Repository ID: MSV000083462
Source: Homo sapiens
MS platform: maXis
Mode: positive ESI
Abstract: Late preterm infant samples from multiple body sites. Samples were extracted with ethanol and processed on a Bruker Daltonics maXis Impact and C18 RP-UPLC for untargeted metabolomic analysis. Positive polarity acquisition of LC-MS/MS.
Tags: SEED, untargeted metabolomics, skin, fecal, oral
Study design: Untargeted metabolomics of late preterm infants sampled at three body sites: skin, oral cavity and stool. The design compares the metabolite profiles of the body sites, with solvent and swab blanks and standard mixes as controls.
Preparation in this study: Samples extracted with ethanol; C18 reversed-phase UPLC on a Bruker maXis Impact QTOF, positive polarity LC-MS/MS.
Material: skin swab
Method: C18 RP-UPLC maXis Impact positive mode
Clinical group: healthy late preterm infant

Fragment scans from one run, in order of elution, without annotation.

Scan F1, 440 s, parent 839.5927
133.088:11 177.120:6 835.643:5 836.649:5 837.577:10 839.593:999

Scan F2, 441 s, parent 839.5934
133.091:9 177.118:5 835.640:6 836.648:6 837.581:7 839.593:999

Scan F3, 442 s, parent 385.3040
133.088:22 163.031:22 181.046:27 183.084:26 207.063:48 233.078:56 249.122:24 251.087:94 277.101:79 321.131:26 362.242:66 362.744:30 365.162:25 385.304:999

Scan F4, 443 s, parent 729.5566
85.104:91 87.044:60 89.062:417 117.093:70 127.152:80 133.090:999 134.094:79 177.117:498 183.217:142 221.145:94 271.269:68 726.488:73 727.471:61 729.552:61

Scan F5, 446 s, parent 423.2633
134.988:98 152.999:403 154.004:15 162.984:319 163.987:15 180.995:999 181.998:43 182.999:11 199.007:146 237.060:54 255.071:18 311.134:17

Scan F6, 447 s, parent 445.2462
179.073:41 259.042:34 315.107:48 333.117:30 343.175:13 371.170:11 389.182:66 390.185:11 443.347:999 445.246:148

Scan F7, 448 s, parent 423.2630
134.988:125 152.999:474 154.003:17 162.984:356 163.988:17 171.011:12 180.995:999 181.998:44 182.999:11 199.006:149 237.060:45 255.071:11 311.134:11

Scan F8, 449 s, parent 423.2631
89.062:17 133.090:13 134.988:113 152.999:493 154.004:17 162.984:342 163.986:19 171.011:12 180.995:999 181.999:41 199.006:159 237.060:43 255.071:16 311.137:15

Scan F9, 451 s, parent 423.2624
85.103:12 89.062:31 106.991:14 133.089:23 134.987:95 152.999:481 154.003:19 162.984:334 163.986:14 171.010:16 180.995:999 181.998:48 199.006:141 237.060:41

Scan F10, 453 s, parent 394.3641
85.104:697 89.061:515 107.076:218 133.089:860 134.093:316 151.101:259 157.104:212 177.118:522 195.127:999

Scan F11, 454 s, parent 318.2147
149.062:108 150.065:100 161.071:145 163.033:158 183.080:170 205.099:194 207.060:310 225.071:88 227.111:213 233.076:220 251.089:288 277.104:212 296.202:135 318.215:999

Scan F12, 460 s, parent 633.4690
133.089:7 591.386:9 630.252:22 631.260:10 631.423:9 631.456:17 633.469:999

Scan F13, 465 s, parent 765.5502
337.104:13 355.290:10 451.272:11 763.474:13 763.535:11 765.552:999

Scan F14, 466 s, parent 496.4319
133.091:375 177.114:300 283.183:411 493.354:269 494.575:999

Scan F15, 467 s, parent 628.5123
89.062:396 133.087:999 177.115:615 261.117:637 262.116:170 325.209:184 337.115:432 409.138:683 415.261:275 507.214:290 611.489:388 625.055:150 625.412:222 628.517:279

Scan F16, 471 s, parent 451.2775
89.062:51 133.098:41 233.161:53 239.156:42 395.209:56 396.208:41 435.339:63 451.276:999

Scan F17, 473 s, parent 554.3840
447.298:29 455.376:25 551.378:91 551.647:29 554.383:999

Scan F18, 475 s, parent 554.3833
177.106:25 551.379:49 552.368:39 554.383:999

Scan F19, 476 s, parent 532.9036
530.397:75 531.398:999

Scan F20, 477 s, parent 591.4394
81.072:12 157.105:14 393.360:14 411.372:999 412.375:307 413.380:51 429.383:33 430.384:11 589.441:365 591.446:29

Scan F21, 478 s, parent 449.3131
109.104:28 447.301:48 449.313:999

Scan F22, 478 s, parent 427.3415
107.086:55 123.121:72 381.323:261 382.315:60 411.364:55 427.345:999

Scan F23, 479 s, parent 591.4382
393.361:16 411.372:999 412.375:242 413.374:47 429.387:36 430.386:15 589.441:421 591.447:41

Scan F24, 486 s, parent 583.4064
89.061:28 133.085:19 233.178:19 483.375:26 558.030:26 580.396:19 581.283:20 581.320:24 581.368:21 581.406:31 583.404:999

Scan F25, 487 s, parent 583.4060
89.061:15 117.097:22 483.373:25 558.009:20 580.396:19 580.901:15 581.277:17 581.389:24 583.404:999

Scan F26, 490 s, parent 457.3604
123.120:35 127.047:31 161.136:28 187.155:25 189.167:42 191.184:27 215.152:24 299.247:23 421.355:77 437.353:83 439.363:31 440.379:24 455.361:195 457.359:999

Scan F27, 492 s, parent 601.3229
179.072:112 259.039:134 315.104:366 316.109:59 443.188:41 471.185:95 499.254:120 500.256:33 501.270:57 527.248:157 528.253:36 545.259:162 546.263:41 601.323:999

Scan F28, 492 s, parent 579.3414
152.998:64 162.982:63 180.994:441 199.003:70 216.994:77 219.010:83 235.005:308 237.058:88 244.990:201 263.001:999 264.005:93 319.063:130 393.139:71 449.203:68

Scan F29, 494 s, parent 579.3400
152.998:77 162.984:76 180.994:551 199.004:82 216.995:99 219.010:89 235.006:354 237.058:100 244.990:186 263.001:999 264.005:91 319.065:148 375.128:46 449.203:88

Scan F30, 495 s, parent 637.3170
147.120:67 239.054:27 295.118:23 337.030:228 338.032:36 393.096:374 394.100:54 469.128:56 525.191:308 526.194:88 581.254:999 582.257:358 583.261:59 637.318:454

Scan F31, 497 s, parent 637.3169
147.120:87 239.051:47 260.997:21 337.031:301 338.033:43 393.094:412 394.098:65 469.127:64 525.190:329 526.195:84 581.253:999 582.257:325 583.264:46 637.317:375

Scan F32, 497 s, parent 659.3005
601.324:26 657.376:26 657.465:113 659.299:999

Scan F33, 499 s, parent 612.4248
269.141:22 283.270:26 315.099:18 609.345:42 609.434:44 609.922:17 612.425:999

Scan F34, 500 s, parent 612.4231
180.993:13 259.042:20 269.138:13 283.273:16 447.291:13 609.340:35 609.405:20 609.929:13 610.345:16 612.424:999

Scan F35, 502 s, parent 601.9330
117.094:157 179.072:272 259.038:324 315.104:999 316.105:181 447.302:115 471.182:222 499.249:310 501.263:180 505.346:141 527.247:465 528.249:118 545.259:565 546.256:140

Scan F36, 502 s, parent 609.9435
117.092:949 186.123:453 283.264:546 505.345:574 607.400:441 607.451:999 608.427:420

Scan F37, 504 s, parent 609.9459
389.263:227 606.404:654 606.907:999 607.412:859 608.414:211

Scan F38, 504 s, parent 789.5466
310.288:28 475.329:26 551.328:28 786.551:28 787.533:38 789.545:999

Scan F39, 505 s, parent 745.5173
577.522:42 745.521:999

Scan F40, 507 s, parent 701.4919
699.467:17 701.493:999

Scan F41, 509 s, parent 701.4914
133.089:49 701.491:999

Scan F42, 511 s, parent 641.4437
95.090:28 638.433:47 639.399:58 639.459:56 641.443:999

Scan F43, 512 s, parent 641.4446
175.134:18 233.178:22 325.210:17 365.137:17 447.293:21 638.334:18 638.427:21 639.387:24 639.896:21 641.445:999

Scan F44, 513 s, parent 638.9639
117.097:526 175.138:648 309.285:999 310.287:603 325.208:513 621.428:590 635.442:590 636.438:707 637.411:571

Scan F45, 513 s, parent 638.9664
331.215:912 581.252:999

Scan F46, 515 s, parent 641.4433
117.091:18 157.109:9 313.204:9 389.255:10 447.302:13 505.331:9 563.381:9 638.438:16 638.915:9 639.428:11 641.444:999

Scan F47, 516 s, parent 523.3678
521.354:312 523.370:999

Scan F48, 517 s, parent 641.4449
117.092:14 305.163:13 639.451:16 641.444:999

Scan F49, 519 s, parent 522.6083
521.348:74 522.607:999

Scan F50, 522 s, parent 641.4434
115.077:29 305.164:38 639.430:41 641.443:999

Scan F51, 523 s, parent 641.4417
325.208:55 639.391:112 641.446:999

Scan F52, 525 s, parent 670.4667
117.092:21 447.304:21 667.415:49 667.519:29 668.098:14 668.405:22 668.516:25 670.466:999

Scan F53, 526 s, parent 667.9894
117.092:365 175.137:510 621.430:466 665.440:999 666.487:339

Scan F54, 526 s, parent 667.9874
117.093:983 157.108:999 175.136:596 233.180:632 313.202:520 331.208:433 389.261:734 447.296:963 563.379:688 621.423:581 664.481:505 665.434:596 665.478:484

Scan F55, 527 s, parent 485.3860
466.406:39 485.390:999

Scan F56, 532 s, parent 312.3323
88.077:51 149.063:233 312.332:999

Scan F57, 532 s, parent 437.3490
95.084:10 121.106:12 173.134:13 259.210:11 287.243:11 419.337:16 437.348:999

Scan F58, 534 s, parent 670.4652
197.013:26 325.206:20 407.210:22 447.301:33 667.410:35 667.526:22 668.406:25 668.457:26 670.462:999

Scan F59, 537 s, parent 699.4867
186.131:10 384.328:13 447.292:14 563.390:11 697.433:9 697.504:11 699.486:999

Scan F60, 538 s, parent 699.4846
117.093:15 175.137:13 313.206:12 371.248:8 389.258:11 447.298:8 505.333:14 563.374:8 680.477:8 696.468:8 697.482:9 699.485:999
